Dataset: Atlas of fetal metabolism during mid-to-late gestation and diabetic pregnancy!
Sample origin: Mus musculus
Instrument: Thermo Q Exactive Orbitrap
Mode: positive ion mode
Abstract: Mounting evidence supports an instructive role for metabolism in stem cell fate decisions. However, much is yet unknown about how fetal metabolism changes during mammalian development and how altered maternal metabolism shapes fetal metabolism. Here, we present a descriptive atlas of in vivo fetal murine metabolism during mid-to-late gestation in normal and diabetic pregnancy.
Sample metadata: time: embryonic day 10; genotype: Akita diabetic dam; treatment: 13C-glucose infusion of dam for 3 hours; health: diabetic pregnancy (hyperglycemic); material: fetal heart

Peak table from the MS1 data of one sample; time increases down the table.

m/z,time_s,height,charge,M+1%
293.092,478,6.5e4,-,-
295.114,478,5.9e4,-,-
245.113,478,5.1e4,-,-
324.150,478,4.3e4,-,-
595.159,478,3.9e4,-,-
156.064,478,3.2e4,-,-
435.128,481,1.9e5,1,38
291.085,481,1.6e5,-,-
309.088,481,9.5e4,-,-
88.113,481,9.1e4,-,-
170.042,481,7.7e4,-,-
175.109,481,7.5e4,-,-
203.114,481,7.4e4,-,-
238.045,481,6.5e4,-,-
441.149,481,5.3e4,-,-
146.981,481,4.2e4,-,-
531.138,481,4.0e4,-,-
168.033,481,3.2e4,-,-
117.066,481,2.8e4,-,-
148.054,484,2.3e5,-,-
184.111,484,2.2e5,-,-
148.066,484,1.4e5,-,-
493.123,484,1.2e5,-,-
184.034,484,1.1e5,-,-
175.072,484,8.2e4,-,-
161.129,484,7.8e4,-,-
202.071,484,7.6e4,-,-
513.140,484,7.4e4,-,-
146.165,484,6.6e4,-,-
437.135,484,6.4e4,-,-
361.155,484,5.9e4,-,-
109.061,484,5.2e4,-,-
184.280,484,4.1e4,-,-
102.056,487,2.8e5,-,-
184.053,487,2.3e5,-,-
148.108,487,2.3e5,1,20
148.067,487,1.8e5,-,-
367.164,487,1.7e5,-,-
148.052,487,1.1e5,-,-
331.070,487,1.0e5,-,-
477.161,487,1.0e5,-,-
367.216,487,9.3e4,-,-
86.096,487,9.0e4,-,-
148.015,487,8.2e4,-,-
263.050,487,7.8e4,-,-
148.034,487,6.9e4,-,-
103.059,487,6.8e4,-,-
421.112,487,5.2e4,-,-
80.974,487,5.0e4,-,-
389.276,487,4.9e4,-,-
113.000,487,4.2e4,-,-
356.033,487,4.1e4,-,-
151.097,487,4.0e4,-,-
499.144,487,3.9e4,-,-
85.048,487,3.7e4,-,-
188.128,487,3.5e4,-,-
160.097,487,3.2e4,-,-
330.170,487,3.2e4,-,-
296.117,487,2.8e4,-,-
148.012,490,2.8e5,-,-
148.040,490,2.7e5,1,13
339.143,490,2.1e5,-,-
125.000,490,2.1e5,-,-
149.058,490,1.9e5,-,-
297.589,490,1.6e5,-,-
351.110,490,1.3e5,-,-
148.085,490,1.0e5,-,-
148.036,490,9.9e4,-,-
164.074,490,8.7e4,-,-
550.206,490,8.4e4,-,-
582.211,490,8.3e4,-,-
148.069,490,6.9e4,-,-
339.108,490,6.5e4,-,-
149.015,490,6.4e4,-,-
149.043,490,6.1e4,-,-
331.126,490,5.4e4,-,-
264.055,490,5.1e4,-,-
246.080,490,4.7e4,-,-
179.064,490,4.4e4,-,-
104.062,490,4.2e4,-,-
799.242,490,4.1e4,-,-
151.064,490,4.1e4,-,-
150.018,490,4.0e4,-,-
71.073,490,3.2e4,-,-
423.184,490,2.3e4,-,-
389.122,493,2.9e5,-,-
359.148,493,2.4e5,-,-
318.048,493,1.5e5,-,-
264.048,493,1.1e5,-,-
263.055,493,1.1e5,-,-
359.169,493,1.1e5,-,-
148.050,493,7.9e4,-,-
148.070,493,6.1e4,-,-
473.138,493,5.2e4,-,-
501.114,493,5.0e4,-,-
402.155,493,4.5e4,-,-
222.029,497,2.8e5,-,-
159.077,497,2.4e5,-,-
336.141,497,1.2e5,-,-
381.104,497,9.1e4,-,-
186.161,497,6.1e4,-,-
186.017,497,4.4e4,-,-
417.144,497,3.0e4,-,-
170.042,500,1.4e5,-,-
158.045,500,1.4e5,-,-
148.043,500,1.3e5,-,-
285.120,500,1.2e5,-,-
358.123,500,6.5e4,-,-
284.033,500,6.1e4,-,-
384.115,500,6.1e4,-,-
212.104,500,5.5e4,-,-
198.085,500,5.4e4,-,-
249.054,500,5.4e4,-,-
134.027,500,3.3e4,-,-
246.156,500,2.6e4,-,-
274.104,500,2.1e4,-,-
144.066,503,2.7e5,-,-
238.093,503,1.5e5,-,-
116.035,503,1.2e5,1,17
250.051,503,9.4e4,-,-
198.037,503,9.1e4,-,-
373.164,503,9.1e4,-,-
339.093,503,9.0e4,-,-
340.028,503,8.1e4,-,-
428.179,503,6.1e4,-,-
134.003,503,4.5e4,-,-
490.177,503,4.0e4,-,-
162.099,503,3.7e4,-,-
111.056,503,2.4e4,-,-
135.042,503,2.0e4,-,-
137.055,506,1.6e5,-,-
227.223,506,1.4e5,1,12
365.106,506,1.4e5,1,17
156.027,506,1.2e5,-,-
88.040,506,9.6e4,-,-
271.104,506,5.1e4,-,-
378.069,506,3.6e4,-,-
74.061,506,2.5e4,-,-
89.043,506,2.1e4,-,-
141.114,506,1.4e4,-,-
489.115,509,2.2e5,1,18
195.003,509,7.8e4,-,-
315.130,509,7.0e4,-,-
302.064,509,5.5e4,-,-
178.009,509,5.5e4,-,-
306.059,509,5.3e4,-,-
560.080,509,5.3e4,-,-
476.162,509,4.4e4,-,-
298.102,509,3.7e4,-,-
156.084,509,3.7e4,-,-
176.031,509,3.6e4,-,-
456.201,509,2.9e4,-,-
134.081,509,2.8e4,-,-
381.080,509,2.8e4,-,-
356.087,509,2.1e4,-,-
156.102,509,2.1e4,-,-
193.095,509,2.1e4,-,-
288.065,509,1.9e4,-,-
275.053,509,1.6e4,-,-
112.051,509,1.5e4,-,-
173.021,512,3.0e5,-,-
313.124,512,2.6e5,-,-
314.127,512,1.1e5,-,-
292.103,512,1.1e5,-,-
260.088,512,8.6e4,-,-
282.119,512,8.3e4,-,-
226.038,512,7.0e4,-,-
116.108,512,6.8e4,-,-
306.076,512,6.3e4,-,-
293.106,512,5.1e4,-,-
406.128,512,4.4e4,-,-
294.110,512,4.0e4,-,-
164.056,512,4.0e4,-,-
255.009,512,3.9e4,-,-
561.198,512,3.9e4,-,-
190.048,512,3.8e4,-,-
298.123,512,3.6e4,-,-
172.072,512,3.4e4,-,-
122.082,512,3.2e4,-,-
182.045,512,2.5e4,-,-
417.091,512,2.4e4,-,-
308.065,512,2.4e4,-,-
237.197,512,2.3e4,-,-
345.133,512,1.6e4,-,-
325.113,512,1.5e4,-,-
174.128,512,1.3e4,-,-
431.073,516,1.0e5,-,-
212.016,516,5.0e4,-,-
343.124,516,3.1e4,-,-
222.089,516,2.5e4,-,-
347.025,516,2.5e4,-,-
312.002,516,2.4e4,-,-
221.085,516,1.7e4,-,-
445.113,516,1.6e4,-,-
233.027,516,1.6e4,-,-
244.191,516,1.5e4,-,-
186.124,516,1.3e4,-,-
89.072,516,1.2e4,-,-
205.082,519,2.7e5,1,8
325.043,519,2.2e5,1,17
